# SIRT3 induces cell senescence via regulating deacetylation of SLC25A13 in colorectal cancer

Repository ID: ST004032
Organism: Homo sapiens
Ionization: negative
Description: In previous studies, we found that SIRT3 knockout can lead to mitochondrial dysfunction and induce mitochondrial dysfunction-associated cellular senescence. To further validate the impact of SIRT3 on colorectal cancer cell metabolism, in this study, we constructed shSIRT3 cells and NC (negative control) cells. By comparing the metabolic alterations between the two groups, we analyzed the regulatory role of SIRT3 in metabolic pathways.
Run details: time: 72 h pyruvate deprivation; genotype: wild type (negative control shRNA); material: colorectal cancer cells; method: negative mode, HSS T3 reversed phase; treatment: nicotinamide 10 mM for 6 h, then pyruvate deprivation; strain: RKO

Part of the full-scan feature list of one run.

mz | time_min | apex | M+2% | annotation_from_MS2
112.9837 | 10.46 | 4.4e6 | - |
478.2920 | 10.51 | 4.1e6 | - | LPE 18:1, C23H46NO7P [M-H]-
685.1979 | 10.53 | 2.2e6 | 12 |
112.9837 | 10.61 | 4.4e6 | - |
186.1019 | 10.69 | 2.8e6 | - |
657.3876 | 10.73 | 2.4e6 | 10 |
540.3287 | 10.76 | 4.5e7 | 6 |
491.1905 | 10.78 | 2.6e6 | - |
834.5258 | 10.89 | 3.2e6 | - | PS 40:6, C46H78NO10P [M-H]-
112.9837 | 10.91 | 4.4e6 | - |
394.2945 | 10.96 | 9.5e6 | - |
599.3178 | 10.97 | 4.0e6 | - | LPI 18:0, C27H53O12P [M-H]-
221.0804 | 11.00 | 2.2e7 | - |
270.2063 | 11.09 | 3.0e6 | - | C15H28NO3-
462.2973 | 11.10 | 1.7e7 | 4 | C23H45NO6P-
112.9837 | 11.15 | 4.6e6 | - |
510.2808 | 11.15 | 2.7e6 | - | LPC 14:1, C22H44NO7P [M+HCOO]-
128.0334 | 11.18 | 6.4e6 | - |
89.0225 | 11.20 | 1.1e7 | - |
483.2708 | 11.23 | 2.2e6 | - | LPG 16:0, C22H45O9P [M-H]-
253.1432 | 11.25 | 1.2e7 | - |
209.1531 | 11.25 | 4.8e6 | - |
566.3440 | 11.28 | 3.7e7 | 6 | LPC 18:1, C26H52NO7P [M+HCOO]-
422.3259 | 11.28 | 2.8e6 | - |
803.5604 | 11.35 | 3.1e6 | - |
112.9837 | 11.38 | 4.5e6 | - |
293.1745 | 11.40 | 2.6e6 | - |
265.1467 | 11.45 | 1.5e7 | - |
112.9837 | 11.45 | 4.9e6 | - |
512.2971 | 11.49 | 1.0e7 | - | LPC 14:0, C22H46NO7P [M+HCOO]-
830.5884 | 11.49 | 6.1e6 | - | PC 36:2, C44H84NO8P [M+HCOO]-
804.5727 | 11.51 | 1.4e7 | - |
747.5630 | 11.51 | 9.3e6 | - |
802.5570 | 11.51 | 6.8e6 | - | PC 34:2, C42H80NO8P [M+HCOO]-
748.5102 | 11.53 | 7.1e6 | 20 | C38H74NO8P [M+HCOO]-
498.2606 | 11.53 | 4.5e6 | - | LPE 20:5, C25H42NO7P [M-H]-
800.5415 | 11.53 | 3.3e6 | - | PC 34:3, C42H78NO8P [M+HCOO]-
745.5473 | 11.53 | 2.8e6 | - | SM 34:2;O2, C39H77N2O6P [M+HCOO]-
774.5258 | 11.54 | 1.2e7 | - | PC 32:2, C40H76NO8P [M+HCOO]-
776.5411 | 11.54 | 8.8e6 | - |
